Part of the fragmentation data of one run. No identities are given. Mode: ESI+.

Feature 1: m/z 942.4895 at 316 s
83.0497, 6 | 87.0446, 7 | 111.0443, 25 | 115.0755, 7 | 127.0770, 2 | 129.0547, 10 | 143.0702, 9 | 155.0702, 100 | 156.0736, 8 | 161.0807, 15 | 173.0809, 27 | 174.0863, 2 | 187.0964, 36 | 188.1024, 4 | 199.0961, 3 | 217.1070, 39 | 218.1105, 3 | 249.1330, 8 | 261.1330, 10 | 303.1432, 2 | 359.1762, 2 | 371.1752, 2 | 389.1803, 8 | 403.1960, 13 | 404.2003, 3 | 433.2068, 37 | 434.2093, 7 | 477.2342, 4 | 605.2896, 2 | 619.2953, 5 | 649.3052, 18 | 650.3069, 6 | 942.4952, 3

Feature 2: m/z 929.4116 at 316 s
83.0496, 6 | 89.0602, 3 | 101.0600, 4 | 107.0706, 4 | 111.0443, 19 | 113.0602, 2 | 127.0754, 4 | 129.0547, 5 | 155.0702, 100 | 156.0735, 9 | 158.1178, 4 | 173.0808, 29 | 174.0840, 3 | 175.0506, 2 | 199.0963, 4 | 201.0652, 3 | 217.1069, 37 | 218.1105, 4 | 219.0762, 44 | 220.0793, 5 | 261.1331, 7 | 263.1026, 4 | 281.1129, 6 | 325.1392, 4 | 389.1803, 5 | 433.2065, 17 | 434.2088, 4 | 435.1742, 4 | 649.3068, 6

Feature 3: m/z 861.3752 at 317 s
83.0496, 7 | 89.0602, 5 | 107.0705, 8 | 111.0443, 23 | 129.0547, 6 | 149.0709, 42 | 150.0744, 4 | 155.0702, 100 | 156.0735, 9 | 173.0808, 29 | 175.0503, 8 | 175.0867, 10 | 193.0971, 29 | 213.1020, 11 | 215.1178, 5 | 217.1069, 43 | 218.1103, 4 | 219.0762, 44 | 220.0795, 5 | 231.1126, 8 | 241.0967, 7 | 255.1337, 5 | 259.1075, 41 | 260.1107, 7 | 261.1332, 10 | 281.1129, 7 | 285.0867, 4 | 303.1334, 7 | 323.1133, 12 | 365.1703, 28 | 366.1738, 7 | 367.1394, 5 | 433.2063, 21 | 434.2103, 5 | 581.2704, 6 | 861.3765, 5

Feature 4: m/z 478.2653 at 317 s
83.0497, 11 | 83.0867, 4 | 87.0453, 3 | 89.0609, 4 | 99.0443, 5 | 101.0600, 32 | 103.0766, 3 | 111.0442, 31 | 113.0610, 3 | 115.0755, 6 | 123.0930, 2 | 127.0754, 29 | 128.0801, 3 | 129.0548, 12 | 143.0721, 3 | 149.0709, 6 | 155.0701, 100 | 156.0737, 15 | 161.0824, 4 | 173.0808, 22 | 174.0864, 3 | 187.0963, 6 | 193.1001, 3 | 199.0990, 3 | 208.1015, 6 | 217.1067, 29 | 218.1133, 4 | 219.0793, 2 | 255.1260, 3 | 261.1369, 5 | 317.1600, 4 | 343.1811, 3 | 389.1794, 7 | 433.2061, 29 | 434.2101, 5 | 478.2679, 6

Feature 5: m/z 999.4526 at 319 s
83.0497, 9 | 101.0602, 6 | 111.0443, 40 | 129.0547, 14 | 149.0710, 15 | 155.0702, 100 | 156.0733, 7 | 173.0807, 43 | 174.0862, 3 | 175.0504, 7 | 175.0871, 4 | 185.0807, 14 | 187.0891, 3 | 193.0971, 22 | 199.0963, 3 | 213.1022, 12 | 215.1174, 6 | 217.1069, 33 | 229.1066, 8 | 231.1125, 11 | 233.1315, 3 | 241.0973, 6 | 259.1075, 41 | 260.1111, 6 | 261.1334, 4 | 291.1483, 3 | 303.1332, 7 | 365.1702, 16 | 366.1743, 3 | 389.1807, 5 | 401.1800, 24 | 402.1832, 6 | 433.2076, 8 | 434.2173, 3 | 581.2717, 4 | 617.2778, 5

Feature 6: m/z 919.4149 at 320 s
84.0458, 1 | 84.0819, 1 | 86.0976, 2 | 101.0728, 1 | 103.0766, 4 | 107.0720, 1 | 111.0457, 4 | 114.0929, 2 | 123.0923, 2 | 129.0928, 1 | 129.1031, 2 | 136.0770, 1 | 149.0723, 2 | 155.0721, 13 | 158.1185, 1 | 173.0825, 2 | 193.1002, 1 | 207.0027, 1 | 217.1085, 3 | 270.3208, 1 | 298.9904, 1 | 437.1976, 2 | 465.4318, 1 | 543.0361, 1 | 870.4575, 1 | 919.4129, 100

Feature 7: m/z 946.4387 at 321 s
83.0497, 6 | 89.0602, 4 | 101.0600, 2 | 107.0705, 5 | 111.0443, 19 | 127.0754, 4 | 129.0546, 3 | 155.0701, 100 | 156.0735, 8 | 173.0808, 28 | 174.0841, 2 | 199.0963, 4 | 217.1069, 40 | 218.1102, 4 | 219.0762, 50 | 220.0794, 5 | 261.1329, 9 | 263.1024, 4 | 281.1127, 8 | 325.1389, 6 | 347.1595, 2 | 389.1801, 6 | 391.1480, 2 | 433.2064, 19 | 434.2098, 4 | 435.1735, 5 | 477.2328, 3 | 484.1830, 2 | 649.3060, 7 | 650.3087, 3 | 929.4115, 3 | 930.4159, 2

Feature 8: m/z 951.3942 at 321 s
111.0453, 1 | 155.0701, 1 | 217.1100, 1 | 219.0759, 1 | 486.1901, 1 | 759.3533, 1 | 777.3665, 1 | 907.4036, 2 | 908.4073, 1 | 949.3961, 1 | 951.3934, 100

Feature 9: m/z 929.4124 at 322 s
83.0496, 6 | 89.0601, 3 | 101.0600, 2 | 107.0705, 5 | 111.0443, 21 | 127.0754, 4 | 129.0547, 3 | 155.0701, 100 | 156.0734, 9 | 173.0808, 28 | 174.0840, 2 | 175.0502, 2 | 199.0963, 3 | 201.0655, 2 | 217.1068, 38 | 218.1101, 4 | 219.0761, 48 | 220.0794, 6 | 261.1329, 8 | 263.1023, 4 | 281.1127, 8 | 325.1389, 6 | 347.1597, 2 | 389.1801, 5 | 433.2064, 17 | 434.2096, 5 | 435.1738, 5 | 649.3059, 6 | 650.3099, 2

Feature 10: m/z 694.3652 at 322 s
83.0497, 7 | 83.0867, 3 | 89.0600, 4 | 99.0454, 2 | 101.0611, 4 | 103.0757, 12 | 111.0443, 23 | 113.0615, 2 | 114.0927, 3 | 119.0871, 3 | 127.0756, 4 | 129.0547, 9 | 133.0874, 3 | 149.0710, 4 | 155.0702, 100 | 156.0736, 7 | 173.0808, 35 | 174.0868, 3 | 193.1001, 3 | 199.0966, 4 | 208.1044, 3 | 217.1069, 35 | 218.1132, 3 | 219.0801, 3 | 261.1330, 6 | 268.9782, 4 | 389.1804, 6 | 401.1878, 2 | 433.2073, 9 | 434.2176, 3 | 605.2823, 6 | 649.3058, 17 | 650.3109, 6 | 694.3627, 6

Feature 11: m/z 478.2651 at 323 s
83.0505, 9 | 83.0866, 2 | 89.0609, 7 | 101.0600, 16 | 103.0758, 13 | 111.0442, 21 | 113.0611, 10 | 114.0925, 6 | 115.0766, 8 | 123.0820, 8 | 123.0932, 14 | 124.0966, 7 | 127.0755, 13 | 129.0562, 7 | 147.1026, 2 | 149.0710, 12 | 155.0702, 100 | 156.0734, 15 | 173.0809, 33 | 174.0862, 2 | 193.0997, 7 | 199.0987, 2 | 208.1050, 6 | 217.1074, 30 | 218.1127, 3 | 219.0799, 8 | 261.1365, 3 | 285.0146, 3 | 297.0492, 3 | 345.1570, 3 | 389.1854, 6 | 409.8422, 3 | 433.2065, 42 | 434.2139, 3 | 437.1989, 3 | 478.2668, 12

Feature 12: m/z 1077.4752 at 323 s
83.0497, 7 | 89.0602, 4 | 107.0705, 5 | 111.0443, 22 | 127.0756, 4 | 129.0547, 6 | 149.0710, 31 | 155.0702, 100 | 156.0735, 8 | 173.0809, 27 | 175.0502, 7 | 175.0868, 7 | 193.0972, 25 | 194.1004, 3 | 199.0963, 3 | 213.1021, 10 | 215.1180, 5 | 217.1070, 30 | 218.1103, 3 | 219.0763, 33 | 220.0797, 4 | 231.1127, 6 | 241.0969, 7 | 259.1076, 30 | 260.1109, 5 | 261.1333, 5 | 281.1130, 3 | 303.1336, 6 | 323.1134, 6 | 347.1595, 3 | 365.1705, 15 | 366.1738, 3 | 389.1812, 3 | 391.1478, 3 | 433.2068, 9 | 581.2705, 3

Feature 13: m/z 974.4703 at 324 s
83.0497, 6 | 89.0603, 3 | 101.0601, 2 | 107.0706, 5 | 111.0443, 18 | 127.0755, 4 | 129.0547, 5 | 155.0702, 100 | 156.0736, 8 | 173.0808, 30 | 174.0840, 3 | 199.0965, 4 | 217.1069, 42 | 218.1103, 5 | 219.0763, 49 | 220.0797, 5 | 261.1330, 10 | 263.1024, 4 | 281.1129, 10 | 325.1392, 6 | 347.1604, 2 | 389.1805, 6 | 391.1487, 3 | 433.2067, 23 | 434.2097, 5 | 435.1743, 7 | 477.2315, 3 | 607.2484, 2 | 649.3060, 11 | 650.3099, 4 | 651.2751, 3 | 929.4124, 5 | 930.4155, 2

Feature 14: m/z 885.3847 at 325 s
83.0497, 8 | 89.0601, 2 | 101.0599, 2 | 111.0443, 17 | 127.0754, 5 | 129.0547, 5 | 149.0709, 3 | 155.0702, 100 | 156.0736, 19 | 157.0748, 5 | 173.0808, 27 | 174.0842, 5 | 175.0869, 3 | 193.0975, 2 | 199.0969, 4 | 217.1069, 29 | 218.1104, 5 | 219.0762, 26 | 220.0792, 3 | 261.1328, 6 | 263.1023, 2 | 270.3148, 3 | 281.1131, 3 | 325.1391, 3 | 345.1539, 2 | 389.1804, 7 | 433.2069, 9 | 434.2105, 3 | 435.1701, 3 | 452.1781, 2 | 605.2803, 3 | 867.4113, 6 | 868.4124, 3 | 885.3831, 2

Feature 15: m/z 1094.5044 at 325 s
83.0497, 7 | 89.0602, 4 | 107.0718, 5 | 111.0443, 21 | 127.0757, 4 | 129.0546, 6 | 149.0710, 30 | 155.0702, 100 | 156.0736, 7 | 173.0808, 30 | 175.0500, 8 | 175.0867, 8 | 193.0970, 26 | 199.0966, 3 | 213.1022, 10 | 215.1178, 4 | 217.1069, 33 | 218.1130, 3 | 219.0763, 36 | 220.0796, 4 | 231.1127, 7 | 241.0971, 8 | 259.1075, 33 | 260.1107, 5 | 261.1324, 6 | 285.0916, 3 | 303.1337, 7 | 323.1142, 8 | 365.1701, 15 | 366.1722, 3 | 367.1394, 3 | 389.1795, 4 | 433.2066, 9 | 581.2704, 4 | 1077.4685, 5 | 1078.4788, 3

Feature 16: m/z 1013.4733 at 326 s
83.0497, 8 | 111.0443, 22 | 113.0601, 2 | 127.0754, 5 | 129.0547, 5 | 149.0710, 10 | 155.0702, 100 | 156.0736, 8 | 173.0808, 23 | 175.0503, 6 | 175.0872, 3 | 193.0972, 15 | 199.0966, 2 | 213.1019, 7 | 215.1179, 4 | 217.1069, 18 | 231.1125, 14 | 241.0967, 8 | 251.0798, 7 | 259.1075, 40 | 260.1110, 6 | 261.1332, 4 | 285.1229, 4 | 303.1335, 12 | 347.1594, 3 | 361.1165, 9 | 365.1702, 4 | 389.1795, 3 | 433.2066, 5 | 475.2064, 4 | 519.2338, 3 | 649.3069, 2 | 1013.4725, 3

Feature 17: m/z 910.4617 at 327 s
83.0497, 7 | 111.0443, 16 | 113.0599, 2 | 127.0754, 5 | 129.0546, 3 | 155.0702, 100 | 156.0736, 9 | 173.0808, 22 | 199.0968, 2 | 217.1069, 21 | 218.1104, 2 | 261.1328, 3 | 389.1803, 4 | 433.2064, 6 | 865.4050, 16 | 866.4100, 5 | 910.4589, 3

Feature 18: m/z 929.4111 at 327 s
83.0497, 7 | 89.0602, 3 | 101.0601, 2 | 107.0705, 4 | 111.0443, 20 | 113.0598, 2 | 127.0754, 4 | 129.0548, 4 | 155.0702, 100 | 156.0736, 9 | 173.0808, 27 | 174.0842, 2 | 175.0504, 3 | 199.0964, 4 | 217.1069, 34 | 218.1103, 4 | 219.0763, 46 | 220.0796, 5 | 261.1331, 7 | 263.1024, 4 | 281.1128, 7 | 325.1389, 5 | 389.1804, 5 | 433.2063, 16 | 434.2097, 4 | 435.1739, 5 | 649.3055, 5 | 650.3105, 2

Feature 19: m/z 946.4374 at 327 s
83.0496, 5 | 89.0611, 4 | 101.0610, 2 | 107.0707, 5 | 111.0443, 19 | 113.0612, 2 | 127.0754, 3 | 129.0545, 4 | 155.0702, 100 | 156.0736, 10 | 173.0809, 30 | 174.0866, 3 | 199.0991, 3 | 201.0685, 2 | 217.1069, 39 | 218.1109, 4 | 219.0562, 3 | 219.0763, 52 | 220.0794, 6 | 261.1330, 12 | 263.1031, 5 | 281.1127, 10 | 325.1386, 7 | 389.1800, 7 | 391.1571, 3 | 433.2069, 24 | 434.2112, 5 | 435.1837, 5 | 477.2421, 3 | 649.3076, 9 | 650.3204, 3 | 929.4327, 3 | 930.4297, 2

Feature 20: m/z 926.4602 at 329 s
83.0497, 6 | 111.0442, 15 | 113.0599, 2 | 127.0754, 4 | 129.0547, 4 | 155.0701, 100 | 156.0735, 10 | 173.0807, 24 | 174.0840, 2 | 199.0961, 3 | 217.1068, 22 | 218.1102, 3 | 261.1329, 4 | 389.1800, 4 | 433.2062, 5 | 865.4044, 5 | 866.4081, 3 | 909.4310, 6 | 910.4357, 3

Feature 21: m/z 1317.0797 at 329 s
83.0497, 4 | 111.0443, 4 | 127.0754, 2 | 155.0701, 32 | 156.0735, 4 | 163.0276, 3 | 173.0807, 4 | 217.1068, 3 | 236.0802, 2 | 251.0798, 10 | 273.0641, 7 | 291.0749, 2 | 322.1164, 3 | 361.1162, 5 | 430.1667, 8 | 430.6685, 4 | 452.1799, 100 | 452.6814, 49 | 453.1825, 16 | 453.6834, 4

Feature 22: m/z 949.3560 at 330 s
111.0442, 7 | 114.0926, 3 | 119.0032, 3 | 130.1590, 9 | 145.0193, 4 | 155.0702, 41 | 163.0276, 27 | 173.0809, 10 | 181.0384, 7 | 199.0980, 2 | 207.0574, 5 | 217.1068, 11 | 229.0777, 3 | 251.0799, 100 | 252.0829, 12 | 255.0530, 12 | 273.0644, 46 | 274.0725, 5 | 291.0744, 12 | 317.0901, 5 | 361.1166, 37 | 362.1198, 6 | 433.2142, 3 | 471.1589, 3 | 865.4068, 9 | 949.3573, 32

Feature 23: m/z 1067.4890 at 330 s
83.0497, 11 | 101.0600, 6 | 111.0443, 30 | 112.0475, 2 | 123.0805, 3 | 127.0755, 4 | 129.0546, 12 | 147.0649, 3 | 155.0701, 100 | 156.0736, 8 | 173.0807, 42 | 174.0840, 3 | 185.0807, 9 | 199.0963, 4 | 200.2370, 18 | 201.2405, 10 | 217.1068, 30 | 218.1104, 3 | 229.1069, 8 | 261.1330, 5 | 291.1441, 2 | 345.1537, 3 | 357.1540, 2 | 389.1803, 7 | 401.1800, 25 | 402.1836, 5 | 433.2066, 12 | 434.2085, 3 | 573.2532, 2 | 617.2810, 4 | 649.3050, 4

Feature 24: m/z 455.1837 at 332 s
83.0497, 4 | 89.0602, 1 | 100.0523, 2 | 101.0600, 2 | 111.0443, 10 | 112.0476, 1 | 113.0597, 1 | 125.0190, 1 | 127.0754, 2 | 129.0548, 3 | 130.1590, 1 | 137.0595, 1 | 155.0702, 32 | 156.0735, 3 | 167.0208, 1 | 173.0808, 9 | 174.0845, 1 | 199.0955, 1 | 208.1016, 7 | 217.1069, 7 | 218.1105, 1 | 255.0724, 2 | 259.0750, 2 | 261.1024, 3 | 261.1330, 2 | 277.0566, 1 | 316.1511, 2 | 347.1280, 1 | 365.1104, 1 | 389.1832, 1 | 432.1656, 1 | 433.2066, 1 | 455.1883, 100

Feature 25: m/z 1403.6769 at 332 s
83.0497, 7 | 101.0600, 2 | 111.0443, 16 | 113.0598, 2 | 127.0754, 5 | 129.0546, 5 | 155.0701, 100 | 156.0735, 7 | 173.0807, 23 | 199.0965, 3 | 217.1068, 26 | 218.1104, 2 | 261.1329, 9 | 389.1799, 5 | 433.2063, 11 | 477.2322, 3 | 649.3058, 5

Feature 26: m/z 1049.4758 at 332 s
83.0497, 10 | 101.0601, 5 | 111.0443, 38 | 112.0476, 2 | 123.0821, 2 | 127.0755, 4 | 129.0547, 14 | 147.0658, 3 | 147.0821, 2 | 155.0702, 100 | 156.0736, 8 | 173.0808, 35 | 174.0836, 3 | 175.0750, 4 | 199.0958, 3 | 217.1069, 28 | 218.1112, 3 | 219.1045, 2 | 229.1072, 9 | 247.0999, 2 | 261.1328, 2 | 389.1808, 6 | 433.2081, 7 | 1049.4808, 4

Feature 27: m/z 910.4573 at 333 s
83.0497, 7 | 101.0599, 2 | 111.0443, 17 | 127.0754, 5 | 129.0546, 4 | 155.0702, 100 | 156.0735, 10 | 173.0808, 23 | 174.0841, 3 | 199.0964, 3 | 217.1069, 23 | 218.1100, 3 | 261.1330, 4 | 389.1801, 5 | 433.2063, 6 | 865.4052, 11 | 866.4088, 3 | 910.4554, 3

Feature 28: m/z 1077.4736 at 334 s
83.0497, 6 | 89.0602, 3 | 107.0704, 5 | 111.0443, 21 | 127.0754, 4 | 129.0546, 5 | 149.0708, 30 | 155.0701, 100 | 156.0735, 8 | 173.0807, 24 | 175.0502, 4 | 175.0867, 8 | 193.0970, 25 | 199.0965, 3 | 213.1019, 5 | 215.1177, 4 | 217.1068, 28 | 219.0762, 34 | 220.0792, 4 | 231.1125, 7 | 241.0965, 8 | 255.1336, 3 | 259.1073, 29 | 260.1109, 5 | 261.1332, 5 | 277.1543, 3 | 281.1130, 4 | 285.1229, 4 | 303.1333, 8 | 321.1443, 3 | 323.1133, 4 | 347.1599, 4 | 365.1701, 17 | 366.1732, 4 | 389.1799, 3 | 433.2062, 7

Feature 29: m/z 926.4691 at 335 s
83.0497, 6 | 83.0860, 2 | 101.0601, 2 | 111.0443, 17 | 127.0754, 4 | 129.0547, 5 | 137.0599, 2 | 155.0702, 100 | 156.0736, 7 | 173.0808, 29 | 199.0965, 4 | 217.1069, 29 | 261.1331, 7 | 389.1802, 7 | 401.1791, 2 | 433.2065, 11 | 477.2328, 3 | 605.2806, 3 | 649.3056, 4 | 865.4045, 2 | 909.4334, 3

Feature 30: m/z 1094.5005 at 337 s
83.0497, 7 | 89.0602, 4 | 107.0706, 5 | 111.0443, 21 | 127.0754, 4 | 129.0547, 5 | 149.0709, 31 | 155.0701, 100 | 156.0735, 9 | 173.0808, 25 | 175.0502, 5 | 175.0867, 7 | 193.0971, 25 | 199.0961, 3 | 213.1021, 6 | 215.1176, 4 | 217.1069, 33 | 218.1102, 4 | 219.0762, 34 | 220.0798, 4 | 231.1125, 7 | 241.0970, 7 | 259.1074, 34 | 260.1107, 5 | 261.1331, 6 | 281.1132, 3 | 303.1336, 8 | 321.1447, 3 | 323.1135, 6 | 347.1585, 4 | 365.1702, 17 | 366.1737, 4 | 389.1806, 3 | 433.2063, 8 | 581.2708, 4 | 1077.4741, 4

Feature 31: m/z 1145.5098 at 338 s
83.0497, 7 | 101.0601, 2 | 107.0706, 2 | 111.0443, 19 | 113.0599, 2 | 127.0755, 4 | 129.0547, 6 | 155.0702, 100 | 156.0735, 8 | 173.0809, 26 | 175.0501, 2 | 199.0963, 3 | 201.0656, 2 | 217.1069, 28 | 218.1102, 3 | 219.0762, 36 | 220.0795, 4 | 261.1331, 5 | 263.1024, 4 | 281.1126, 4 | 325.1392, 3 | 389.1800, 5 | 433.2064, 9 | 434.2098, 2 | 435.1735, 3 | 649.3061, 4

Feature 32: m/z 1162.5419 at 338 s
83.0497, 7 | 89.0602, 2 | 101.0600, 2 | 107.0706, 2 | 111.0443, 18 | 113.0599, 2 | 127.0753, 5 | 129.0546, 5 | 155.0701, 100 | 156.0735, 8 | 173.0808, 26 | 174.0840, 2 | 175.0500, 2 | 199.0963, 3 | 201.0657, 2 | 217.1068, 33 | 218.1103, 3 | 219.0762, 36 | 220.0796, 4 | 261.1329, 6 | 263.1024, 4 | 281.1126, 4 | 325.1389, 3 | 389.1798, 5 | 433.2065, 12 | 434.2095, 3 | 435.1743, 4 | 477.2304, 2 | 649.3055, 4

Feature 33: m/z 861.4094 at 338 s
83.0497, 3 | 89.0611, 2 | 103.0768, 2 | 111.0444, 9 | 114.0926, 1 | 123.0935, 4 | 127.0772, 2 | 129.0563, 2 | 149.0730, 7 | 155.0725, 29 | 156.0757, 3 | 158.1199, 3 | 173.0808, 9 | 193.0976, 3 | 199.0984, 1 | 213.1036, 1 | 215.1206, 2 | 217.1107, 8 | 219.0765, 4 | 259.1122, 4 | 261.1373, 2 | 270.2744, 2 | 270.2889, 3 | 270.3152, 44 | 271.3188, 7 | 365.1769, 2 | 389.1878, 2 | 433.2061, 4 | 861.4075, 100

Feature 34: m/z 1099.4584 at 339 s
83.0498, 3 | 111.0443, 10 | 127.0757, 2 | 129.0558, 2 | 155.0701, 52 | 156.0744, 2 | 173.0810, 12 | 217.1075, 14 | 219.0755, 10 | 261.1352, 2 | 285.9176, 2 | 389.1816, 2 | 433.2105, 3 | 559.2230, 2 | 606.7328, 2 | 826.2698, 2 | 838.3698, 2 | 979.9221, 2 | 1099.4581, 100

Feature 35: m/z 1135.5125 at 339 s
103.0768, 1 | 111.0454, 1 | 147.1029, 1 | 155.0703, 5 | 156.0753, 2 | 173.0832, 1 | 187.0977, 1 | 217.1094, 1 | 270.3149, 8 | 271.3194, 2 | 285.0131, 1 | 399.1694, 1 | 473.2064, 2 | 543.2516, 1 | 615.2752, 1 | 685.3111, 1 | 689.3082, 1 | 759.3508, 1 | 905.4139, 1 | 1047.4779, 1 | 1135.5132, 100

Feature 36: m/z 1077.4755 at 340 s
83.0496, 7 | 89.0601, 4 | 107.0704, 5 | 111.0442, 22 | 127.0754, 4 | 129.0545, 6 | 149.0708, 31 | 155.0701, 100 | 156.0734, 8 | 173.0807, 28 | 175.0501, 7 | 175.0866, 8 | 193.0969, 25 | 199.0963, 4 | 213.1019, 9 | 215.1177, 5 | 217.1068, 34 | 218.1100, 3 | 219.0761, 35 | 220.0794, 4 | 231.1125, 8 | 241.0966, 7 | 255.1334, 4 | 259.1073, 36 | 260.1107, 5 | 261.1330, 7 | 281.1130, 3 | 285.0862, 4 | 303.1332, 7 | 323.1132, 9 | 347.1595, 3 | 365.1701, 18 | 366.1733, 4 | 389.1804, 4 | 433.2062, 10 | 581.2697, 4

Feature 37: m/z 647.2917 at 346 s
83.0497, 8 | 89.0602, 2 | 101.0600, 3 | 103.0757, 3 | 111.0443, 20 | 113.0599, 2 | 127.0754, 5 | 129.0546, 6 | 149.0709, 5 | 155.0701, 100 | 156.0735, 11 | 173.0808, 26 | 174.0844, 3 | 199.0964, 3 | 217.1068, 29 | 218.1102, 4 | 219.0763, 3 | 261.1332, 3 | 389.1801, 4 | 433.2063, 4 | 605.2810, 3

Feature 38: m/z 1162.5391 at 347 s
83.0496, 6 | 89.0601, 2 | 107.0705, 3 | 111.0442, 19 | 127.0753, 4 | 129.0546, 4 | 155.0700, 100 | 156.0734, 8 | 173.0807, 27 | 174.0839, 2 | 199.0962, 3 | 217.1068, 32 | 218.1101, 4 | 219.0761, 40 | 220.0793, 4 | 261.1328, 7 | 263.1022, 3 | 281.1125, 5 | 325.1388, 5 | 389.1801, 4 | 433.2062, 12 | 434.2097, 3 | 435.1743, 4 | 649.3055, 4

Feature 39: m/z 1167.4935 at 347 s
83.0500, 1 | 103.0763, 1 | 111.0452, 2 | 155.0703, 9 | 156.0737, 3 | 157.0768, 1 | 173.0826, 2 | 217.1101, 2 | 218.1132, 1 | 219.0791, 2 | 473.2072, 1 | 592.7422, 1 | 975.4569, 1 | 1123.5216, 2 | 1167.4929, 100

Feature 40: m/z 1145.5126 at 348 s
83.0496, 7 | 89.0601, 2 | 101.0600, 2 | 107.0705, 3 | 111.0442, 20 | 113.0599, 2 | 127.0754, 5 | 129.0546, 4 | 155.0701, 100 | 156.0735, 8 | 173.0807, 26 | 174.0840, 2 | 175.0502, 2 | 199.0963, 4 | 217.1068, 30 | 218.1101, 3 | 219.0761, 39 | 220.0793, 4 | 261.1329, 6 | 263.1024, 4 | 281.1128, 4 | 325.1389, 4 | 389.1803, 5 | 433.2063, 11 | 434.2099, 2 | 435.1746, 4 | 649.3054, 5

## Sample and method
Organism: Homo sapiens
Instrument: Q Exactive
Preparation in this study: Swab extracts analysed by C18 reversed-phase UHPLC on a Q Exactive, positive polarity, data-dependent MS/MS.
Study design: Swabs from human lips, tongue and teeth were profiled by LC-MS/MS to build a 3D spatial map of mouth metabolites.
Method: C18 RP-UHPLC, Q Exactive, positive mode
Material: mouth swab
Study: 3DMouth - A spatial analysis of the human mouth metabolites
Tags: Human, Swab, Mouth, Teeth
